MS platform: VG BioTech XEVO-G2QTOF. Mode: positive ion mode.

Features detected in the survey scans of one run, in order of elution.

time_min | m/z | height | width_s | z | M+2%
0.96 | 204.085 | 2.9e2 | 11 | - | -
0.96 | 167.118 | 2.9e2 | 4 | - | -
0.96 | 114.053 | 2.4e2 | 8 | - | -
0.96 | 123.056 | 2.2e2 | 8 | - | -
0.98 | 571.189 | 3.4e2 | 4 | - | -
0.98 | 335.076 | 2.2e2 | 10 | - | -
0.98 | 351.062 | 1.8e2 | 5 | - | -
0.98 | 361.052 | 1.3e2 | 9 | - | -
0.98 | 166.087 | 1.2e2 | 10 | - | -
1.00 | 160.100 | 2.6e2 | 8 | - | -
1.00 | 181.044 | 1.9e2 | 6 | - | -
1.02 | 323.975 | 1.8e2 | 12 | - | -
1.02 | 305.977 | 1.2e2 | 8 | - | -
1.05 | 324.983 | 1.5e2 | 11 | - | -
1.07 | 140.993 | 2.6e2 | 4 | - | -
1.08 | 172.062 | 2.9e2 | 9 | - | -
1.08 | 319.985 | 2.3e2 | 4 | - | -
1.08 | 275.991 | 1.2e2 | 6 | - | -
1.08 | 233.981 | 3.0e2 | 11 | - | -
1.08 | 150.078 | 2.5e2 | 6 | - | -
1.08 | 180.049 | 1.5e2 | 11 | - | -
1.09 | 162.025 | 2.4e2 | 3 | - | -
1.09 | 113.961 | 1.9e2 | 3 | - | -
1.10 | 307.077 | 3.4e2 | 2 | - | -
1.10 | 405.014 | 2.2e2 | 4 | - | -
1.10 | 123.054 | 1.7e2 | 3 | - | -
1.10 | 177.956 | 1.3e2 | 5 | - | -
1.11 | 322.969 | 3.6e2 | 5 | - | -
1.11 | 346.048 | 2.3e2 | 4 | - | -
1.11 | 368.002 | 1.5e2 | 3 | - | -
1.11 | 310.102 | 1.3e2 | 4 | - | -
1.12 | 363.982 | 2.1e2 | 4 | - | -
1.12 | 89.023 | 2.0e2 | 8 | - | -
1.12 | 229.976 | 1.9e2 | 6 | - | -
1.12 | 231.975 | 1.8e2 | 3 | - | -
1.13 | 226.069 | 2.5e2 | 5 | - | -
1.13 | 159.946 | 1.6e2 | 3 | - | -
1.13 | 113.964 | 3.8e2 | 9 | - | -
1.13 | 127.041 | 1.7e2 | 6 | - | -
1.14 | 172.060 | 2.1e2 | 9 | - | -
1.14 | 364.977 | 1.7e2 | 4 | - | -
1.14 | 230.956 | 1.4e2 | 4 | - | -
1.15 | 113.024 | 2.0e2 | 6 | - | -
1.15 | 214.996 | 1.5e2 | 2 | - | -
1.15 | 159.028 | 1.4e2 | 5 | - | -
1.15 | 251.069 | 3.1e2 | 5 | - | -
1.15 | 131.035 | 2.6e2 | 7 | - | -
1.15 | 405.010 | 2.3e2 | 7 | 1 | -
1.15 | 85.029 | 1.9e2 | 4 | - | -
1.15 | 270.980 | 1.8e2 | 4 | - | -
1.15 | 319.943 | 1.2e2 | 5 | - | -
1.16 | 133.031 | 2.3e2 | 6 | - | -
1.16 | 171.028 | 1.5e2 | 5 | - | -
1.19 | 72.077 | 2.7e2 | 6 | - | -
1.19 | 381.182 | 2.2e2 | 5 | - | -
1.19 | 133.029 | 1.3e2 | 7 | - | -
1.19 | 271.986 | 1.2e2 | 5 | - | -
1.19 | 136.062 | 1.2e2 | 6 | - | -
1.21 | 175.023 | 3.4e2 | 6 | - | -
1.21 | 140.993 | 1.2e2 | 5 | - | -
1.21 | 310.092 | 3.2e2 | 3 | - | -
1.22 | 263.957 | 2.9e2 | 4 | - | -
1.22 | 381.087 | 1.6e2 | 3 | - | -
1.23 | 101.023 | 1.9e2 | 2 | - | -
1.23 | 223.061 | 1.3e2 | 3 | - | -
1.24 | 381.080 | 2.0e2 | 2 | - | -
1.24 | 116.073 | 1.7e2 | 4 | - | -
1.24 | 130.965 | 4.0e2 | 8 | - | -
1.24 | 300.054 | 2.0e2 | 4 | - | -
1.24 | 96.961 | 1.3e2 | 10 | - | -
1.25 | 219.096 | 2.4e2 | 4 | - | -
1.25 | 335.941 | 1.9e2 | 3 | - | -
1.25 | 189.037 | 1.4e2 | 3 | - | -
1.25 | 143.032 | 2.0e2 | 2 | - | -
1.26 | 111.007 | 2.6e2 | 4 | - | -
1.26 | 263.960 | 3.3e2 | 1 | - | -
1.26 | 175.024 | 3.1e2 | 3 | - | -
1.26 | 172.058 | 1.8e2 | 3 | - | -
1.26 | 147.027 | 1.4e2 | 4 | - | -
1.27 | 128.951 | 3.4e2 | 7 | - | -
1.27 | 262.090 | 2.7e2 | 1 | - | -
1.27 | 381.072 | 1.8e2 | 2 | - | -
1.27 | 203.049 | 1.6e2 | 3 | - | -
1.27 | 307.085 | 2.4e2 | 10 | - | -
1.27 | 203.055 | 1.4e2 | 6 | - | -
1.28 | 230.987 | 2.0e2 | 3 | - | -
1.28 | 348.064 | 2.5e2 | 7 | - | -
1.28 | 172.063 | 2.4e2 | 7 | - | -
1.28 | 277.033 | 2.3e2 | 10 | - | -
1.28 | 302.055 | 2.0e2 | 3 | - | -
1.28 | 307.081 | 1.9e2 | 6 | - | -
1.28 | 160.101 | 1.5e2 | 8 | - | -
1.29 | 162.025 | 2.3e2 | 2 | - | -
1.29 | 206.047 | 1.6e2 | 6 | - | -
1.30 | 348.071 | 4.0e2 | 7 | - | -
1.30 | 160.098 | 2.1e2 | 5 | - | -
1.30 | 381.079 | 1.6e2 | 4 | - | -
1.30 | 315.006 | 1.4e2 | 7 | - | -
1.30 | 208.057 | 1.3e2 | 6 | - | -
1.30 | 127.041 | 1.3e2 | 8 | - | -
